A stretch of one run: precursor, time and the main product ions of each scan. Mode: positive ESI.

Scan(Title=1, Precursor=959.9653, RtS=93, peaks=[
    (475.3862,65),
    (533.8236,47),
    (612.7507,58),
    (785.0042,53),
    (807.4119,53),
    (823.6277,51),
    (844.4291,55),
    (872.0428,47),
    (884.6778,56),
    (959.9623,1000)
])

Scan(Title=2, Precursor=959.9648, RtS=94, peaks=[
    (181.0760,94),
    (381.8451,110),
    (519.4681,94),
    (738.2385,136),
    (805.6652,98),
    (845.1810,120),
    (859.6910,100),
    (895.2108,104),
    (958.0203,120),
    (959.9645,1000)
])

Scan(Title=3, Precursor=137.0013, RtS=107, peaks=[
    (97.9952,482),
    (98.9910,108),
    (107.0004,899),
    (109.0707,120),
    (112.9860,101),
    (116.0057,1000),
    (123.9912,110),
    (125.0060,107),
    (134.9440,163),
    (134.9785,219)
])

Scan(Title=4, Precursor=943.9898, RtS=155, peaks=[
    (252.9608,70),
    (489.8716,70),
    (530.1783,69),
    (583.8875,72),
    (584.8643,70),
    (657.9294,114),
    (698.7628,67),
    (818.1585,69),
    (940.9736,70),
    (943.9895,1000)
])

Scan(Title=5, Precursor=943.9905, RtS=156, peaks=[
    (572.8358,63),
    (657.9858,75),
    (670.6669,59),
    (797.8260,65),
    (811.0580,65),
    (822.8680,68),
    (872.0168,78),
    (894.8594,65),
    (940.9664,60),
    (943.9912,1000)
])

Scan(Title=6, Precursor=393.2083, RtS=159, peaks=[
    (125.0061,93),
    (133.9920,82),
    (149.0205,198),
    (154.9391,82),
    (275.0370,111),
    (286.0442,87),
    (313.9249,85),
    (319.0768,111),
    (370.1995,147),
    (393.2102,1000)
])

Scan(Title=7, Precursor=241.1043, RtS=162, peaks=[
    (121.0677,104),
    (149.0528,116),
    (160.0520,107),
    (162.9742,932),
    (163.0777,105),
    (180.9836,718),
    (182.0711,116),
    (223.0931,233),
    (239.0900,137),
    (241.1063,1000)
])

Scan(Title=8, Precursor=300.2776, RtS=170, peaks=[
    (140.1413,73),
    (144.0842,39),
    (209.1532,55),
    (211.0623,39),
    (223.0954,50),
    (225.1108,38),
    (262.1210,38),
    (263.7305,43),
    (298.1290,36),
    (300.2774,1000)
])

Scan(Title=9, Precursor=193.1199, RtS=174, peaks=[
    (109.0686,95),
    (123.0886,94),
    (130.0359,99),
    (158.0464,91),
    (159.0589,99),
    (162.9725,87),
    (165.0688,89),
    (184.0629,126),
    (191.0772,87),
    (193.1209,1000)
])

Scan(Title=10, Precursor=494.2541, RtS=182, peaks=[
    (181.1190,131),
    (202.1228,175),
    (279.1221,111),
    (284.1657,107),
    (303.1922,165),
    (363.1775,96),
    (445.1797,149),
    (475.0610,109),
    (492.2248,130),
    (494.2515,1000)
])

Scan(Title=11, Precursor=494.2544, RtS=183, peaks=[
    (202.1187,137),
    (230.0660,57),
    (277.1072,58),
    (284.1609,73),
    (352.2277,55),
    (368.2192,64),
    (384.0808,56),
    (450.2268,59),
    (492.2329,134),
    (494.2531,1000)
])

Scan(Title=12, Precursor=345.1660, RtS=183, peaks=[
    (122.0749,100),
    (144.0986,128),
    (164.0526,102),
    (221.1162,160),
    (264.1422,102),
    (274.0641,115),
    (317.1386,100),
    (343.1585,106),
    (343.1901,111),
    (345.1689,1000)
])

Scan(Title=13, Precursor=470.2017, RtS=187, peaks=[
    (231.0694,71),
    (247.1283,130),
    (390.2048,77),
    (413.2884,65),
    (425.1727,72),
    (433.6894,73),
    (467.1766,72),
    (467.2257,232),
    (468.2270,68),
    (470.2029,1000)
])

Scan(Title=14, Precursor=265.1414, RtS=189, peaks=[
    (121.0676,51),
    (187.0733,44),
    (192.0799,47),
    (197.0856,41),
    (201.0901,44),
    (217.1592,42),
    (241.9408,42),
    (263.1259,141),
    (263.1630,51),
    (265.1414,1000)
])

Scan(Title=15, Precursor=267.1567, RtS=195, peaks=[
    (147.1223,65),
    (165.1310,64),
    (173.1564,86),
    (205.1207,61),
    (207.0007,71),
    (213.0956,59),
    (220.0991,61),
    (235.1045,59),
    (265.1385,522),
    (267.1566,1000)
])

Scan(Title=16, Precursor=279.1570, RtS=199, peaks=[
    (100.0805,99),
    (101.0035,103),
    (199.8755,96),
    (203.1042,1000),
    (204.1105,239),
    (221.1114,129),
    (233.1622,142),
    (261.1475,224),
    (277.1395,232),
    (279.1555,231)
])

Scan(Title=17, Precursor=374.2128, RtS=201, peaks=[
    (143.0845,514),
    (177.0848,563),
    (189.0932,394),
    (237.9084,465),
    (239.1010,387),
    (293.1678,570),
    (329.1672,387),
    (358.2227,479),
    (359.2221,584),
    (374.2083,1000)
])

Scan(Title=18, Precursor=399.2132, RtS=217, peaks=[
    (176.8692,104),
    (179.0410,89),
    (260.2203,95),
    (288.0957,97),
    (305.1396,106),
    (321.1726,144),
    (349.1897,111),
    (353.0909,97),
    (360.2287,92),
    (399.2131,1000)
])

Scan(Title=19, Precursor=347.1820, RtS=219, peaks=[
    (111.0459,98),
    (206.1112,89),
    (237.9852,89),
    (238.1019,120),
    (257.1577,119),
    (271.2312,106),
    (281.9188,103),
    (327.2343,130),
    (345.1675,1000),
    (347.1824,486)
])

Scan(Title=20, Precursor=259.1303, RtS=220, peaks=[
    (157.0572,89),
    (162.9752,111),
    (168.0459,80),
    (180.9878,126),
    (181.1258,125),
    (184.0066,83),
    (189.1071,76),
    (218.1050,80),
    (231.0030,76),
    (259.1309,1000)
])

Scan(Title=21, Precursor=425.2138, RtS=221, peaks=[
    (119.8663,71),
    (135.0818,78),
    (181.0843,73),
    (237.0744,205),
    (239.0798,91),
    (294.1395,88),
    (379.1696,107),
    (423.1997,91),
    (423.2629,88),
    (425.2173,1000)
])

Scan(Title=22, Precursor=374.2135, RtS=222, peaks=[
    (128.0127,582),
    (167.0284,602),
    (201.1344,1000),
    (206.1257,592),
    (213.0844,622),
    (229.0862,704),
    (245.1902,796),
    (255.1406,806),
    (259.1300,765),
    (276.1640,592)
])

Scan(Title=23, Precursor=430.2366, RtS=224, peaks=[
    (95.0540,100),
    (207.0696,98),
    (219.0982,126),
    (332.1991,130),
    (366.2473,180),
    (382.1915,148),
    (385.1683,148),
    (413.1964,157),
    (428.1925,103),
    (430.2367,1000)
])

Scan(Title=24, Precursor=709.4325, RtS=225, peaks=[
    (141.0591,68),
    (211.0612,68),
    (331.1055,90),
    (393.2340,72),
    (401.2297,74),
    (417.2299,69),
    (480.1719,70),
    (670.6261,78),
    (681.4261,69),
    (709.4333,1000)
])

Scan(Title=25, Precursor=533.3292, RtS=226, peaks=[
    (121.1006,85),
    (143.0971,57),
    (189.0551,51),
    (235.0164,54),
    (279.8875,54),
    (298.1227,52),
    (337.1412,51),
    (375.1997,93),
    (424.4713,62),
    (533.3295,1000)
])

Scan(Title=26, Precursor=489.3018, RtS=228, peaks=[
    (175.0764,58),
    (194.0768,53),
    (224.8939,60),
    (245.1152,62),
    (272.1138,65),
    (331.0402,55),
    (332.1710,53),
    (407.3630,58),
    (487.2083,62),
    (489.3035,1000)
])

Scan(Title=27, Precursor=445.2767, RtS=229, peaks=[
    (167.1105,78),
    (197.0940,75),
    (229.0679,79),
    (301.1373,86),
    (331.1850,85),
    (377.2396,117),
    (401.6826,75),
    (415.0474,79),
    (443.2384,83),
    (445.2755,1000)
])

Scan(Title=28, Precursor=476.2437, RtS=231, peaks=[
    (205.0776,95),
    (207.0868,98),
    (230.2050,96),
    (306.9257,96),
    (313.2025,100),
    (345.1512,104),
    (349.1636,130),
    (382.2363,155),
    (429.2040,104),
    (476.2404,1000)
])

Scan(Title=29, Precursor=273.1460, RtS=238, peaks=[
    (135.0786,48),
    (149.0940,53),
    (199.1116,52),
    (203.1378,49),
    (209.1589,47),
    (213.1654,46),
    (215.1425,74),
    (271.1334,225),
    (271.1870,112),
    (273.1468,1000)
])

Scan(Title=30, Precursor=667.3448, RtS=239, peaks=[
    (113.0664,70),
    (127.1137,64),
    (162.1436,70),
    (253.1527,70),
    (345.1664,1000),
    (346.1736,162),
    (347.1729,172),
    (349.1002,87),
    (419.2379,72),
    (665.4008,129)
])

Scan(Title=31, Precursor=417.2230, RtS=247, peaks=[
    (215.1040,103),
    (219.1045,106),
    (285.1404,112),
    (331.1492,332),
    (346.9502,92),
    (371.1766,247),
    (373.1942,101),
    (401.2588,150),
    (415.2094,925),
    (417.2241,1000)
])

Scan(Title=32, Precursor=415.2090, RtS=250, peaks=[
    (119.0816,94),
    (193.1239,81),
    (273.1114,81),
    (285.1391,89),
    (331.1507,100),
    (369.1684,112),
    (371.1830,99),
    (413.1927,137),
    (413.2717,149),
    (415.2077,1000)
])

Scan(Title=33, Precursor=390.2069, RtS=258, peaks=[
    (205.0842,273),
    (223.1302,490),
    (291.1543,231),
    (305.1713,228),
    (318.1818,439),
    (333.2043,211),
    (347.1821,1000),
    (357.2050,352),
    (374.2048,214),
    (390.2069,352)
])

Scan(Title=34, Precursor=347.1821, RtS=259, peaks=[
    (111.0814,114),
    (187.0731,130),
    (193.0764,118),
    (230.9299,118),
    (276.1799,107),
    (307.9966,114),
    (327.2376,159),
    (345.1627,469),
    (345.2005,273),
    (347.1809,1000)
])

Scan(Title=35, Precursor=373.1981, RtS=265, peaks=[
    (108.0545,26),
    (143.0702,52),
    (185.1225,27),
    (227.1014,30),
    (249.1499,27),
    (319.2251,37),
    (327.1559,40),
    (371.1737,27),
    (371.2102,35),
    (373.1978,1000)
])

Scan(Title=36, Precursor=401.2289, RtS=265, peaks=[
    (145.0918,114),
    (170.0798,131),
    (182.0817,116),
    (191.0870,135),
    (203.1416,110),
    (219.1141,129),
    (259.0912,125),
    (267.0745,110),
    (399.2127,374),
    (401.2274,1000)
])

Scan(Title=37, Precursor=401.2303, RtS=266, peaks=[
    (167.0693,95),
    (211.1564,70),
    (256.9109,77),
    (259.1888,76),
    (297.1678,80),
    (320.9049,78),
    (399.1643,88),
    (399.2156,345),
    (399.2675,126),
    (401.2299,1000)
])

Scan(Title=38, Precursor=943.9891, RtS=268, peaks=[
    (218.7547,88),
    (375.1963,95),
    (463.4927,97),
    (466.4240,85),
    (555.2847,104),
    (699.9048,118),
    (736.6815,100),
    (753.6871,97),
    (801.7319,85),
    (943.9921,1000)
])

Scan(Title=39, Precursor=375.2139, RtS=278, peaks=[
    (109.0671,122),
    (143.0685,70),
    (175.1090,70),
    (179.1003,67),
    (247.1001,85),
    (263.1220,100),
    (330.1859,93),
    (359.2210,150),
    (373.1986,609),
    (375.2138,1000)
])

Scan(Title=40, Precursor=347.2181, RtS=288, peaks=[
    (109.0644,61),
    (133.1075,51),
    (141.0661,59),
    (173.1339,61),
    (221.1309,54),
    (261.1103,161),
    (275.1293,59),
    (299.2073,54),
    (345.1990,88),
    (347.2189,1000)
])

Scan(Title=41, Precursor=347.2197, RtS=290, peaks=[
    (191.1540,41),
    (206.2024,49),
    (233.0806,47),
    (235.1685,78),
    (248.8904,44),
    (261.1109,210),
    (301.1988,49),
    (345.1972,65),
    (345.2400,63),
    (347.2195,1000)
])

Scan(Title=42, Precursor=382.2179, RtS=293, peaks=[
    (157.0844,98),
    (161.0050,98),
    (203.1046,138),
    (278.8623,83),
    (293.1804,113),
    (324.3061,82),
    (339.2267,93),
    (339.2510,82),
    (363.2337,83),
    (382.2190,1000)
])

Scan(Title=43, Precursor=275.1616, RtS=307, peaks=[
    (107.0843,95),
    (134.1625,100),
    (140.9621,104),
    (161.0927,102),
    (170.0149,95),
    (198.9301,143),
    (229.0708,126),
    (257.1821,98),
    (273.1852,158),
    (275.1611,1000)
])

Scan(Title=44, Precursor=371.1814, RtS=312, peaks=[
    (184.0585,736),
    (189.0879,722),
    (223.1305,833),
    (257.0260,861),
    (272.1566,750),
    (302.6692,958),
    (319.2334,819),
    (330.1790,903),
    (346.1207,792),
    (362.0481,1000)
])

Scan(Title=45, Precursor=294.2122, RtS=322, peaks=[
    (61.0546,593),
    (144.1272,570),
    (160.1360,918),
    (192.1129,511),
    (214.9153,511),
    (235.1333,511),
    (250.9359,616),
    (261.1206,546),
    (261.1744,616),
    (294.2152,1000)
])

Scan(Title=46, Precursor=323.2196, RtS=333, peaks=[
    (129.0739,62),
    (136.0875,59),
    (153.1335,62),
    (166.0599,62),
    (175.1159,56),
    (199.0939,59),
    (202.0341,59),
    (275.1997,135),
    (303.2349,56),
    (323.2195,1000)
])

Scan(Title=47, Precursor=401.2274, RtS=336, peaks=[
    (163.0826,122),
    (177.0649,99),
    (208.1075,145),
    (225.1146,102),
    (267.1296,99),
    (274.9674,115),
    (289.1512,195),
    (323.2175,128),
    (399.2135,1000),
    (401.2282,588)
])

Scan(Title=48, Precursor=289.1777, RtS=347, peaks=[
    (149.0948,79),
    (169.1052,68),
    (193.1550,63),
    (199.1476,101),
    (209.1281,61),
    (217.1680,67),
    (220.9344,57),
    (273.2120,59),
    (287.3111,78),
    (289.1775,1000)
])

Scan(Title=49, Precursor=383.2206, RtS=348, peaks=[
    (119.0894,771),
    (151.0763,757),
    (179.0435,771),
    (217.1328,800),
    (230.0146,743),
    (264.1357,900),
    (293.9889,814),
    (333.9142,800),
    (380.2520,1000),
    (383.2192,986)
])

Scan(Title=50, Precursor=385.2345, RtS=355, peaks=[
    (144.8858,48),
    (145.0679,49),
    (145.0895,51),
    (184.0477,46),
    (187.0516,44),
    (198.1321,48),
    (221.1310,45),
    (231.1511,53),
    (365.2170,73),
    (385.2330,1000)
])

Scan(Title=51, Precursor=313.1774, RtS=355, peaks=[
    (109.0637,133),
    (141.1324,88),
    (183.1092,91),
    (204.1159,99),
    (216.0843,94),
    (255.0831,86),
    (265.1773,104),
    (304.1425,101),
    (311.2568,102),
    (313.1779,1000)
])

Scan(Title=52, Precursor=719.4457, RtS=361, peaks=[
    (357.2045,245),
    (358.2149,138),
    (359.2205,288),
    (361.2449,82),
    (362.2393,103),
    (385.2340,1000),
    (386.2376,227),
    (387.2481,84),
    (389.2600,105),
    (401.2422,73)
])

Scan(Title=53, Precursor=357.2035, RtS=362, peaks=[
    (161.1440,9),
    (203.1217,10),
    (223.1277,12),
    (260.1462,10),
    (267.2045,10),
    (267.3347,9),
    (275.1965,27),
    (276.2066,10),
    (347.2195,9),
    (357.2038,1000)
])

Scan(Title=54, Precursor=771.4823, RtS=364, peaks=[
    (177.0915,98),
    (225.1595,108),
    (244.0412,108),
    (331.1885,110),
    (359.2093,102),
    (388.2658,104),
    (449.2242,100),
    (605.7695,114),
    (767.5745,106),
    (771.4864,1000)
])

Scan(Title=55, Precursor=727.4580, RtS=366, peaks=[
    (171.1355,89),
    (203.1164,73),
    (335.1342,101),
    (347.2182,180),
    (358.2032,70),
    (363.2497,76),
    (401.2406,162),
    (427.1204,80),
    (455.2350,80),
    (727.4615,1000)
])

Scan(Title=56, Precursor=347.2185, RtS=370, peaks=[
    (131.0888,90),
    (173.1316,102),
    (188.0845,77),
    (189.1656,129),
    (199.0518,78),
    (299.2004,119),
    (327.2339,110),
    (345.2001,141),
    (345.2380,167),
    (347.2184,1000)
])

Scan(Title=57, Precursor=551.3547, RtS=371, peaks=[
    (170.0849,25),
    (193.1653,29),
    (215.1021,29),
    (274.1429,21),
    (359.2127,22),
    (474.0630,24),
    (504.8471,22),
    (509.1808,23),
    (549.3160,29),
    (551.3544,1000)
])

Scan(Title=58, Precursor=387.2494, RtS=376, peaks=[
    (178.0710,93),
    (233.0642,86),
    (270.8378,94),
    (288.9293,87),
    (295.9268,81),
    (345.2075,144),
    (359.9072,86),
    (385.1961,100),
    (385.2348,269),
    (387.2478,1000)
])

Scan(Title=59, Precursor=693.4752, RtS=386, peaks=[
    (317.2075,147),
    (339.2035,106),
    (357.2029,108),
    (359.2189,106),
    (379.1816,104),
    (379.2552,108),
    (383.2113,134),
    (387.2438,113),
    (392.2525,129),
    (693.4740,1000)
])

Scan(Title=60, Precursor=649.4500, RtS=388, peaks=[
    (109.1081,88),
    (253.1273,103),
    (264.1164,96),
    (264.1972,78),
    (339.1903,126),
    (349.2379,83),
    (357.2069,91),
    (389.3804,89),
    (517.0037,116),
    (649.4499,1000)
])

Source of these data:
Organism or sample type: Cyanobacteria
MS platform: maXis
Preparation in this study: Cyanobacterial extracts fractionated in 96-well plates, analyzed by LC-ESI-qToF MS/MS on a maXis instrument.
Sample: method: LC-ESI-qToF MS/MS, maXis
Data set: Cyanobacteria
